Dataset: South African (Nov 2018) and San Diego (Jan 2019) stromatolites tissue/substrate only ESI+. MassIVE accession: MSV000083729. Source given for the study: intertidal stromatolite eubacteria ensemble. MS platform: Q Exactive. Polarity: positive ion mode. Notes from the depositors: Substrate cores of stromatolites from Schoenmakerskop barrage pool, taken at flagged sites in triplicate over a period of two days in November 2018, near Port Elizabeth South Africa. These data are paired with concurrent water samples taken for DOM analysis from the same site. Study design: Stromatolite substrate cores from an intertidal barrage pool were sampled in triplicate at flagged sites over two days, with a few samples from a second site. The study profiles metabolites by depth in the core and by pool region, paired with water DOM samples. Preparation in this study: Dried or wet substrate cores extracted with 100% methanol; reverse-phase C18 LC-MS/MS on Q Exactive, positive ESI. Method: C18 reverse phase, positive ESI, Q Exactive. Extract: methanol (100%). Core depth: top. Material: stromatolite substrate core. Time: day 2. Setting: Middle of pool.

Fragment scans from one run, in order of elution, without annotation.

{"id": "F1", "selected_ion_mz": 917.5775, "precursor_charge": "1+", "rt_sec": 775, "peaks": [[579.260, 100], [639.281, 90], [917.573, 39], [638.271, 23], [521.218, 21], [607.255, 12], [581.243, 12], [505.223, 9], [623.251, 7], [597.267, 4], [551.261, 4], [507.238, 4], [797.433, 3], [506.234, 3], [300.211, 3], [97.101, 3], [439.927, 3], [84.081, 2]]}

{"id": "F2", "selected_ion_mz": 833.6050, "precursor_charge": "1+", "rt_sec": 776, "peaks": [[833.605, 100], [523.325, 16], [551.357, 15], [121.101, 6], [360.922, 6], [323.881, 6], [142.033, 5], [305.897, 5], [367.942, 5], [85.028, 5], [110.062, 5], [243.084, 5]]}

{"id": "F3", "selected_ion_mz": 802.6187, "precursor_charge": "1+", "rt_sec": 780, "peaks": [[681.544, 100], [140.068, 90], [802.615, 59], [417.298, 32], [715.546, 16], [685.539, 16], [740.619, 14], [605.548, 11], [341.303, 10], [339.289, 9], [367.321, 7], [399.293, 6], [792.772, 6], [476.364, 6], [631.663, 5], [287.316, 5], [387.031, 5]]}

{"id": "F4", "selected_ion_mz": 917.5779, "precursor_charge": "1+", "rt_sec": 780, "peaks": [[579.260, 100], [639.281, 92], [917.575, 51], [638.278, 28], [521.220, 18], [607.255, 11], [581.238, 9], [623.249, 6], [537.252, 4], [859.535, 4], [507.241, 3], [505.220, 3], [165.076, 3], [93.094, 2], [110.998, 2]]}

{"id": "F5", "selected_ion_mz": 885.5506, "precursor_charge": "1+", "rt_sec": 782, "peaks": [[608.263, 100], [549.250, 57], [475.210, 22], [593.241, 20], [477.228, 20], [609.268, 19], [885.549, 16], [535.234, 6], [278.857, 6], [476.211, 5], [462.200, 5], [343.166, 5], [630.182, 5], [85.901, 4], [81.069, 4]]}

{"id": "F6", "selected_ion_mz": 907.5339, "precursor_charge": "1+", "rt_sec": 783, "peaks": [[555.237, 100], [631.253, 64], [907.531, 28], [599.223, 12], [512.217, 11], [91.057, 9], [884.262, 7], [674.190, 7], [393.407, 7], [358.314, 7], [362.238, 7], [79.975, 6]]}

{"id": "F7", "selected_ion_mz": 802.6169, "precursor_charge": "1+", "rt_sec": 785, "peaks": [[681.542, 100], [140.068, 94], [802.617, 56], [417.298, 43], [715.547, 23], [341.304, 14], [339.289, 12], [685.545, 11], [605.551, 10], [483.566, 8], [225.181, 7], [472.926, 7], [205.246, 6], [294.205, 6], [606.813, 6], [95.123, 6], [179.046, 6], [127.149, 6]]}

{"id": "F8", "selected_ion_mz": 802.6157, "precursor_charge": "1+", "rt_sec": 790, "peaks": [[681.541, 100], [140.068, 97], [802.611, 51], [417.299, 34], [715.549, 21], [740.609, 16], [304.740, 7], [704.174, 7], [685.536, 7], [690.942, 7], [589.127, 7], [264.120, 6], [594.386, 6], [790.045, 6]]}

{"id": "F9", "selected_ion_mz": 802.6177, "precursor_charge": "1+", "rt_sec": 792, "peaks": [[681.543, 100], [140.068, 80], [802.616, 59], [715.545, 21], [417.298, 17], [740.615, 11], [505.386, 7], [346.132, 6], [588.889, 6], [393.769, 6]]}

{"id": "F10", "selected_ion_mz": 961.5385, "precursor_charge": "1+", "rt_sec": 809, "peaks": [[539.241, 100], [893.553, 16], [561.223, 12], [610.735, 5], [374.690, 5], [843.313, 4], [324.362, 4], [192.208, 4]]}

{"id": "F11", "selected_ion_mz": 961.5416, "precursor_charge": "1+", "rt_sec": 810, "peaks": [[539.242, 100], [561.222, 15], [893.548, 13], [306.672, 4], [527.831, 4]]}

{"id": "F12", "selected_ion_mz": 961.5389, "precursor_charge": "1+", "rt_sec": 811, "peaks": [[539.242, 100], [561.221, 13], [893.554, 12], [539.320, 7], [915.529, 6], [619.225, 5], [251.064, 5], [923.343, 4], [944.544, 4], [817.574, 4], [78.020, 3], [102.957, 3]]}

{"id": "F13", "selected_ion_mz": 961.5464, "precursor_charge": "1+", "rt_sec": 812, "peaks": [[539.242, 100], [561.220, 17], [893.558, 17], [346.239, 4], [342.162, 3], [111.968, 3], [143.058, 3], [149.152, 3], [100.930, 3]]}

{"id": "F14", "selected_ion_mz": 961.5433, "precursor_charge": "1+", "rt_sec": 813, "peaks": [[539.242, 100], [561.224, 17], [893.553, 12], [915.535, 6], [615.254, 5], [605.208, 4], [574.568, 4], [246.799, 4], [579.523, 4], [902.423, 4], [174.016, 4], [274.819, 3]]}

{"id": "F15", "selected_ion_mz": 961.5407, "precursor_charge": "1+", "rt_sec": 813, "peaks": [[539.242, 100], [561.227, 21], [893.551, 10], [510.207, 5], [423.413, 5], [633.083, 5], [534.229, 4], [550.465, 4]]}

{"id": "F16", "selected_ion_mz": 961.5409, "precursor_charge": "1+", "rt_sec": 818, "peaks": [[539.242, 100], [561.224, 14], [893.554, 11], [552.186, 6], [955.174, 5], [186.992, 5], [240.194, 5]]}

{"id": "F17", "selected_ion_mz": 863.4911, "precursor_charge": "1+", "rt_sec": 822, "peaks": [[863.491, 100], [583.252, 39], [607.251, 28], [329.028, 26], [270.985, 14], [325.212, 6], [301.210, 5], [288.993, 4], [836.174, 4], [669.096, 3], [339.851, 3], [535.964, 3], [124.063, 3], [667.456, 3], [177.789, 3]]}

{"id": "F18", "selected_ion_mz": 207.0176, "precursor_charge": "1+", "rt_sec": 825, "peaks": [[115.964, 100], [133.974, 24], [184.001, 12], [165.991, 8], [116.972, 6], [165.113, 4], [156.990, 4], [148.087, 3], [190.097, 2]]}
